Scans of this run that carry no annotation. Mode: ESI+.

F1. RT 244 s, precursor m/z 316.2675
peaks = {
    212.2001: 100,
    213.2049: 14,
    155.1445: 12,
    214.2070: 10,
    81.0687: 5,
    95.0856: 5,
    137.1346: 4,
    207.0479: 4,
    138.1414: 4,
    121.0667: 4,
    204.9500: 4,
    116.0279: 3,
    127.0394: 3
}

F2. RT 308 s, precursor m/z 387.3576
peaks = {
    268.2621: 100,
    211.2084: 19,
    269.2642: 11,
    95.0829: 8,
    267.1246: 5,
    161.0778: 5,
    293.1354: 5,
    123.1153: 5,
    373.1096: 4,
    109.0966: 4,
    120.0984: 4,
    137.0983: 4,
    239.1241: 4,
    351.9951: 4
}

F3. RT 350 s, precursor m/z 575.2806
peaks = {
    575.2811: 100,
    455.3358: 21,
    142.9372: 10,
    385.1841: 9,
    181.0771: 9,
    293.1899: 8,
    133.0871: 7,
    212.9726: 7,
    193.0818: 7,
    371.2424: 7,
    483.2765: 7,
    263.1039: 7,
    539.2528: 7,
    95.0783: 7
}

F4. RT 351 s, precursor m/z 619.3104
peaks = {
    619.3085: 100,
    540.0053: 59,
    455.9836: 21,
    393.9674: 20,
    477.9885: 18,
    558.0185: 14,
    395.9615: 13,
    499.3593: 12,
    475.9876: 12,
    353.9557: 11,
    331.9557: 10,
    415.9754: 10,
    333.9488: 10,
    413.9767: 8
}

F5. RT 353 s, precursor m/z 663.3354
peaks = {
    663.3336: 100,
    197.0871: 6,
    119.1241: 6,
    184.0473: 6,
    117.9969: 6,
    249.0516: 6,
    421.2095: 6,
    629.1171: 6,
    152.0123: 6,
    241.1176: 6,
    419.2767: 6,
    647.0703: 6,
    443.1974: 5,
    367.1653: 5
}

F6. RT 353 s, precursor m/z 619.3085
peaks = {
    619.3073: 100,
    540.0054: 66,
    558.0165: 27,
    477.9890: 18,
    353.9534: 17,
    393.9720: 16,
    541.0035: 14,
    413.9727: 14,
    351.9592: 13,
    291.9354: 12,
    455.9879: 12,
    354.9670: 11,
    123.0844: 10,
    415.9734: 10
}

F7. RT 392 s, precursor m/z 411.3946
peaks = {
    324.3264: 100,
    325.3289: 34,
    411.3897: 30,
    322.3101: 15,
    326.3372: 6,
    95.0842: 5,
    109.1001: 5,
    324.2227: 5,
    323.3105: 5,
    93.0734: 4,
    165.1657: 4,
    107.0862: 4,
    127.8826: 4,
    325.2766: 4
}

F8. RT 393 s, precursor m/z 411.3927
peaks = {
    324.3257: 100,
    325.3311: 33,
    411.3914: 21,
    322.3069: 12,
    128.1057: 7,
    93.0735: 6,
    129.1175: 5,
    100.0765: 4,
    156.9951: 4,
    123.1132: 4,
    151.9756: 4,
    109.0904: 4,
    194.9905: 4,
    91.0557: 4
}

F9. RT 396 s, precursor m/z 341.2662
peaks = {
    341.2654: 100,
    296.2980: 11,
    278.1395: 8,
    119.0854: 7,
    147.1149: 7,
    149.9375: 7,
    155.1417: 7,
    259.1743: 7
}

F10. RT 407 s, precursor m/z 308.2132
peaks = {
    171.0146: 100,
    155.0201: 29,
    121.0144: 20,
    137.0076: 20,
    172.0133: 15,
    173.0081: 14,
    153.0048: 14,
    156.9978: 14,
    157.0167: 9,
    156.0163: 8,
    239.1150: 7,
    138.0068: 6,
    239.1395: 6,
    227.0219: 5
}

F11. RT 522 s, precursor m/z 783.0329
peaks = {
    87.0443: 100,
    203.1269: 55,
    117.0924: 47,
    175.1327: 44,
    261.1717: 33,
    200.1224: 30,
    559.5185: 26,
    233.1815: 25,
    407.2922: 24,
    417.2432: 24,
    233.0873: 24,
    475.2847: 23,
    349.2564: 23,
    401.2098: 22
}

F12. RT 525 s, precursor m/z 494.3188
peaks = {
    365.1681: 100,
    309.1042: 99,
    421.2237: 39,
    366.1690: 34,
    209.0733: 34,
    295.1528: 30,
    253.0416: 27,
    310.1110: 26,
    491.3091: 22,
    293.0269: 21,
    439.2390: 21,
    120.0917: 20,
    162.9927: 19,
    240.8522: 19
}

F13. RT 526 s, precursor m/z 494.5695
peaks = {
    309.1054: 100,
    254.0456: 66,
    271.0616: 53,
    365.1647: 53,
    366.1804: 51,
    117.0687: 50,
    253.1418: 50,
    186.1040: 49,
    91.0558: 47,
    105.0008: 43,
    107.0823: 43,
    406.2181: 43,
    166.0938: 42,
    125.0566: 41
}

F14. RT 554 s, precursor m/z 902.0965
peaks = {
    902.0983: 100,
    87.0447: 88,
    899.6177: 40,
    145.1001: 33,
    898.6527: 29,
    259.1651: 28,
    434.3838: 28,
    823.5378: 27,
    261.1116: 26,
    596.8455: 26,
    154.9755: 25,
    193.0846: 25,
    223.0964: 25,
    843.5225: 25
}

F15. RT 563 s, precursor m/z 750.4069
peaks = {
    709.3781: 100,
    711.3793: 87,
    710.3828: 62,
    712.3791: 29,
    693.3365: 13,
    133.0848: 8,
    747.5464: 8,
    653.3077: 8,
    441.3047: 8,
    469.3170: 8,
    202.1797: 7,
    249.1416: 7,
    333.2454: 7,
    494.2800: 7
}

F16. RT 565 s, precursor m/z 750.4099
peaks = {
    709.3792: 100,
    710.3802: 28,
    711.3790: 27,
    712.3804: 21,
    709.2900: 11,
    351.2104: 9,
    183.2111: 8,
    317.8755: 8,
    212.1514: 8,
    748.3856: 7,
    299.0986: 7,
    693.3516: 7,
    221.0815: 7,
    451.2634: 7
}

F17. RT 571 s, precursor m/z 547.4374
peaks = {
    263.1625: 100,
    264.1632: 18,
    547.4357: 15,
    101.0673: 9,
    298.3493: 9,
    545.3544: 7,
    131.0893: 7,
    205.0959: 6,
    280.1361: 6,
    215.0444: 6,
    233.1481: 6,
    151.1136: 6,
    265.1443: 6,
    97.0793: 6
}

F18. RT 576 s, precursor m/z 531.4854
peaks = {
    531.4870: 100,
    277.1445: 12,
    217.1667: 9,
    391.1484: 9,
    529.3701: 9,
    297.0906: 9,
    79.0536: 8,
    124.0830: 8,
    126.0674: 8,
    129.1040: 8,
    200.8825: 8,
    413.1993: 8,
    317.2190: 8,
    163.0358: 7
}

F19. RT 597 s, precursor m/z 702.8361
peaks = {
    226.9531: 100,
    362.9243: 25,
    158.9652: 19,
    90.9763: 16,
    391.7244: 11,
    430.9150: 10,
    227.9574: 9,
    280.8937: 9,
    452.7880: 8,
    690.4603: 8,
    322.2118: 8,
    227.1352: 7,
    684.1111: 7,
    380.7545: 7
}

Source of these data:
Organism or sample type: Homo sapiens
Acquired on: maXis
Sample: extract: methanol 100%; material: axilla skin swab; clinical group: transplant recipients, chronic illness; side: Left; method: reverse phase C18, ESI positive, maXis Impact HD; treatment: immunosuppressant therapy after organ transplant; time: clinic visit
Project: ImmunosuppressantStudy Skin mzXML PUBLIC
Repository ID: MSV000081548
